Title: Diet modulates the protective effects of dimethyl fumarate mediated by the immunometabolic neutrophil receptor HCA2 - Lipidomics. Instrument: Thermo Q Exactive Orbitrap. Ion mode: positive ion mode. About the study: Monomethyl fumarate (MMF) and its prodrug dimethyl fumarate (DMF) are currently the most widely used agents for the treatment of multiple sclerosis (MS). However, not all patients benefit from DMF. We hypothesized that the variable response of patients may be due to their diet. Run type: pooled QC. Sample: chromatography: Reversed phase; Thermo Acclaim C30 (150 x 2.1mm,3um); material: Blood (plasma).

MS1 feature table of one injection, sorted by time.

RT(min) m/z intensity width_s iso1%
22.02 1964.789 2.8e6 12 64
22.02 1962.774 2.5e6 12 -
22.02 1314.281 2.1e6 17 102
22.02 968.902 2.0e6 20 58
22.02 656.635 2.0e6 12 -
22.02 687.605 1.8e6 12 60
22.02 904.872 1.4e6 14 -
22.02 1297.165 9.6e5 14 -
22.02 1017.884 5.7e5 20 -
22.02 745.762 4.8e5 20 -
22.06 1286.177 4.4e6 12 95
22.06 645.619 4.1e6 17 52
22.06 1012.928 3.5e6 14 76
22.06 1195.127 3.2e6 9 102
22.06 834.829 2.9e6 9 53
22.06 860.844 2.6e6 20 58
22.06 397.383 2.6e6 12 -
22.06 1953.801 1.4e6 23 -
22.06 886.862 1.4e6 9 -
22.06 1978.807 1.4e6 12 -
22.06 973.859 5.9e5 12 -
22.06 1361.278 5.1e5 15 -
22.06 881.760 5.0e5 37 -
22.12 944.903 9.6e6 15 64
22.12 948.897 6.5e6 14 62
22.12 974.912 5.6e6 14 72
22.12 922.882 4.5e6 12 59
22.12 1000.928 3.4e6 12 75
22.12 970.918 2.8e6 15 -
22.12 808.813 1.5e6 9 -
22.12 953.852 1.3e6 9 -
22.12 979.868 1.2e6 12 66
22.12 865.801 1.1e6 12 -
22.12 901.860 1.1e6 20 57
22.12 975.873 1.0e6 15 69
22.12 605.552 9.0e5 15 -
22.12 1322.176 7.2e5 15 116
22.12 928.839 6.5e5 12 -
22.12 563.578 4.1e5 24 -
22.17 897.827 1.2e7 12 63
22.17 918.887 1.2e7 15 64
22.17 866.856 8.4e6 11 59
22.17 923.843 8.2e6 12 67
22.17 949.858 4.3e6 15 68
22.17 1524.423 5.3e5 11 -
22.17 944.849 5.1e5 18 -
22.17 552.508 5.0e5 11 -
22.17 579.537 4.9e5 15 -
22.17 970.866 2.6e5 14 -
22.21 871.812 7.5e6 11 61
22.21 621.619 5.3e6 15 -
22.21 701.622 1.8e6 11 54
22.21 1352.218 1.6e6 37 98
22.21 848.845 9.1e5 11 -
22.21 1040.961 8.3e5 17 63
22.21 874.860 6.5e5 14 -
22.21 853.802 4.9e5 11 -
22.21 2004.828 4.4e5 12 -
22.21 879.817 4.4e5 14 58
22.21 1577.464 3.3e5 11 -
22.21 1507.288 2.8e5 14 -
22.21 1369.260 2.5e5 14 -
22.26 988.929 1.2e7 14 69
22.26 936.898 7.0e6 12 63
22.26 1014.945 5.1e6 12 72
22.26 1349.282 4.0e6 12 99
22.26 967.869 3.9e6 12 -
22.26 1354.239 3.2e6 12 99
22.26 993.885 3.0e6 14 63
22.26 1979.822 1.9e6 17 -
22.26 941.854 1.6e6 12 59
22.26 2006.850 1.2e6 12 142
22.26 1954.807 1.2e6 23 -
22.26 1019.900 1.1e6 14 68
22.26 633.617 5.6e5 23 -
22.26 1067.982 5.1e5 12 -
22.26 822.829 4.2e5 12 -
22.26 938.861 2.5e5 14 -
22.31 1980.838 1.2e7 12 136
22.31 1975.886 1.0e7 12 -
22.31 670.651 5.8e6 12 48
22.31 1306.245 5.4e6 9 -
22.31 675.607 3.4e6 12 49
22.31 1974.878 1.3e6 14 -
22.31 906.887 1.2e6 21 67
22.31 607.604 1.1e6 12 48
22.31 1948.862 9.8e5 12 -
22.31 880.872 8.0e5 14 -
22.31 932.905 8.0e5 14 67
22.31 911.843 7.9e5 12 -
22.31 885.828 6.6e5 12 -
22.31 1348.192 5.3e5 17 80
22.31 996.935 5.3e5 17 65
22.31 958.920 5.2e5 14 -
22.31 635.636 4.2e5 12 -
22.31 716.634 3.4e5 17 -
22.31 914.892 2.2e5 12 -
22.36 976.930 3.0e6 14 68
22.36 950.915 1.8e6 14 61
22.36 1002.946 1.6e6 14 69
22.36 673.652 1.3e6 14 54
22.36 862.862 1.2e6 12 63
22.36 981.886 8.7e5 14 72
22.36 888.878 8.3e5 12 62
22.36 1028.961 7.5e5 14 66
22.36 1268.147 6.7e5 9 99
22.36 867.818 5.7e5 14 66
22.36 929.890 4.6e5 11 -
22.36 1994.850 4.3e5 17 105
22.36 893.834 3.3e5 11 84
22.36 823.516 2.3e5 99 45
22.41 946.921 5.0e6 16 66
22.41 647.637 4.2e6 13 49
22.41 951.877 2.9e6 14 70
22.41 972.936 2.0e6 16 73
22.41 1212.997 7.6e5 10 86
22.41 903.879 6.1e5 19 69
22.41 836.846 5.8e5 19 67
22.41 1007.902 4.6e5 14 71
22.41 955.869 4.6e5 16 68
22.41 841.801 3.6e5 10 -
22.41 1217.952 3.3e5 10 -
22.41 1578.472 3.0e5 19 -
22.41 896.772 3.0e5 54 66
22.46 920.906 6.6e6 13 65
22.46 621.621 5.9e6 11 42
22.46 925.861 5.5e6 10 63
22.46 977.891 1.1e6 17 75
22.46 675.667 7.1e5 10 48
22.49 899.846 3.9e6 11 62
22.49 894.891 3.6e6 8 61
22.49 1016.965 2.7e6 12 72
22.49 649.653 1.2e6 16 50
22.49 1021.920 9.9e5 14 71
22.49 1068.997 8.4e5 14 82
22.49 876.877 2.5e5 11 -
22.52 990.950 4.4e6 9 71
22.52 995.905 1.6e6 9 69
22.52 1095.013 1.5e6 9 73
22.52 1042.981 1.3e6 12 71
22.52 1099.969 5.2e5 9 82
22.52 1047.936 4.7e5 12 75
22.52 960.939 2.2e5 14 84
22.55 965.937 1.1e6 11 32
22.55 969.890 6.7e5 9 62
22.58 939.879 4.6e5 11 66
22.58 934.923 3.9e5 11 75
22.61 1336.213 5.8e5 12 99
22.61 1083.014 4.5e5 12 71
22.61 913.864 3.9e5 11 60
22.61 635.638 2.9e5 11 -
22.64 1331.260 2.2e6 11 103
22.64 1030.981 5.4e5 13 74
22.64 1121.028 2.8e5 13 79
22.64 908.908 2.8e5 11 65
22.64 1035.936 2.3e5 13 79
22.64 1061.952 2.2e5 12 72
22.67 1004.965 7.6e5 11 65
22.67 979.909 7.4e5 16 70
22.67 1109.029 5.8e5 10 80
22.67 1056.997 4.7e5 11 80
22.67 1009.921 3.2e5 11 65
22.67 890.897 2.1e5 13 64
22.69 974.955 9.1e5 15 71
22.69 979.954 2.6e5 15 34
22.69 1000.970 2.6e5 17 70
22.69 1113.984 2.2e5 7 81
22.72 675.669 7.7e5 11 52
22.72 1147.044 2.6e5 9 81
22.74 948.939 1.9e6 9 66
22.74 953.894 1.8e6 9 66
22.77 1044.997 1.8e6 12 73
22.77 1097.028 1.6e6 10 75
22.77 649.654 1.3e6 10 51
22.77 1101.984 6.8e5 10 76
22.77 1049.952 6.7e5 13 70
22.79 1071.013 1.4e6 10 76
22.79 927.878 1.4e6 10 65
22.79 922.923 1.1e6 10 65
22.79 1075.968 6.3e5 10 67
22.79 677.685 2.7e5 10 46
22.83 1018.981 1.6e6 10 73
22.83 1123.044 1.3e6 9 79
22.83 1023.936 6.6e5 10 73
22.83 1127.999 5.2e5 11 88
22.86 992.965 6.0e5 11 61
22.86 997.921 2.2e5 10 74
22.86 927.822 2.2e5 12 60
22.89 316.189 4.2e5 139 -
22.91 1111.045 5.9e5 10 85
22.91 1059.013 4.4e5 11 74
22.91 1399.323 2.8e5 10 115
22.91 1116.000 2.5e5 10 81
22.94 1085.029 5.0e5 14 83
22.94 1032.997 3.1e5 12 76
22.94 1089.984 2.4e5 12 72
22.94 903.747 2.1e5 92 -
23.06 1073.028 1.5e6 11 73
23.06 1077.983 6.4e5 11 77
23.06 976.969 4.8e5 9 70
23.06 981.924 4.5e5 9 74
23.09 1099.044 1.5e6 12 77
23.09 1125.059 1.5e6 9 81
23.09 1103.999 6.7e5 14 78
23.09 1130.014 6.6e5 9 76
23.12 1047.012 7.6e5 11 76
23.12 955.907 4.9e5 8 71
23.12 950.953 3.9e5 8 65
23.12 1051.967 3.4e5 11 70
23.12 677.685 3.4e5 10 48
23.15 1151.074 3.2e5 12 84
23.17 1020.995 4.3e5 11 70
23.22 1087.043 3.8e5 11 81
23.25 1113.058 3.5e5 14 77
23.27 880.750 2.1e5 79 -
23.35 1127.075 9.3e5 13 81
23.35 1132.030 4.6e5 12 82
23.40 1101.059 1.0e6 10 77
23.40 1106.014 5.0e5 10 78
23.42 1153.090 3.7e5 10 79
23.45 1075.043 3.4e5 12 72
23.72 1155.105 2.8e5 13 88
23.76 1129.089 3.4e5 10 84
24.01 671.577 3.5e5 7 47
25.34 1501.422 4.0e5 12 122
25.34 1506.376 2.1e5 10 118
25.87 1529.453 2.8e5 11 105
27.43 369.352 3.7e5 6 32
27.43 690.620 2.3e5 6 42
27.75 695.575 3.2e5 9 -
29.71 695.574 5.7e5 6 51
29.71 876.802 5.3e5 6 54
29.71 874.787 4.2e5 6 53
29.71 900.802 2.9e5 6 60
29.71 898.788 2.9e5 6 -
29.71 671.574 2.7e5 6 -
29.71 881.758 2.3e5 6 61
29.71 872.771 2.1e5 7 -
29.71 879.741 2.1e5 6 58
32.46 369.351 2.3e5 5 -
33.78 876.801 3.9e5 6 66
33.78 902.817 3.2e5 6 56
33.78 695.574 2.8e5 6 -
33.78 874.785 2.8e5 6 74
33.78 900.802 2.3e5 6 58
35.53 509.920 2.4e5 8 18
35.53 495.904 2.3e5 8 -
35.68 521.512 2.5e5 740 -
35.79 549.543 2.3e5 742 -
36.20 464.465 6.2e5 427 36
36.20 492.496 5.6e5 418 40
36.20 552.554 5.4e5 447 43
36.20 580.585 3.8e5 418 46
36.20 636.647 2.6e5 378 -
36.22 524.522 4.8e5 418 41
36.22 493.480 2.9e5 742 -
36.22 520.527 2.9e5 394 -
36.44 608.616 3.4e5 397 -
36.73 988.827 1.1e6 9 17
36.73 920.840 1.1e6 9 13
36.73 852.852 1.1e6 9 14
36.73 566.887 1.0e6 9 9
36.73 702.862 1.0e6 9 7
36.73 634.874 1.0e6 9 11
36.73 716.878 9.9e5 9 14
36.73 784.865 9.8e5 9 13
36.73 1056.815 9.6e5 9 19
36.73 256.299 9.4e5 9 17
36.73 580.903 8.9e5 9 8
36.73 770.849 8.9e5 9 11
36.73 838.836 8.9e5 9 14
36.73 648.890 8.3e5 9 10
36.73 430.913 8.3e5 9 5
36.73 498.900 8.0e5 9 9
36.73 906.824 8.0e5 9 14
36.73 974.811 7.9e5 9 15
36.73 1124.802 7.8e5 9 24
36.73 444.928 7.3e5 9 6
36.73 512.916 6.5e5 9 11
36.73 1042.798 6.3e5 9 20
36.73 1192.789 5.9e5 9 26
36.73 934.856 5.6e5 9 15
36.73 1002.844 5.2e5 9 -
36.73 866.869 4.9e5 9 -
36.73 1110.786 4.8e5 9 -
36.73 1070.831 4.8e5 9 26
36.73 1260.777 4.7e5 9 32
36.73 1138.819 3.8e5 9 32
36.73 1178.773 3.7e5 9 24
36.73 730.893 3.7e5 9 -
36.73 798.881 3.6e5 9 -
36.73 1328.764 3.6e5 10 35
36.73 954.833 3.6e5 9 -
36.73 1206.807 3.5e5 9 26
36.73 594.918 3.5e5 9 -
36.73 1396.751 3.5e5 9 30
36.73 662.906 3.1e5 9 -
36.73 1246.760 2.7e5 9 -
36.73 1274.795 2.7e5 9 36
36.73 913.831 2.5e5 11 -
36.73 1342.781 2.4e5 10 32
36.73 947.825 2.4e5 10 -
36.73 458.944 2.4e5 9 -
36.73 1083.801 2.4e5 9 -
36.73 1022.822 2.4e5 9 -
36.73 1158.795 2.4e5 9 -
36.73 1015.812 2.4e5 7 -
36.73 510.506 2.3e5 107 28
36.73 811.850 2.3e5 7 -
36.73 526.931 2.2e5 9 -
36.73 743.863 2.1e5 7 -
36.81 411.093 2.5e5 11 -
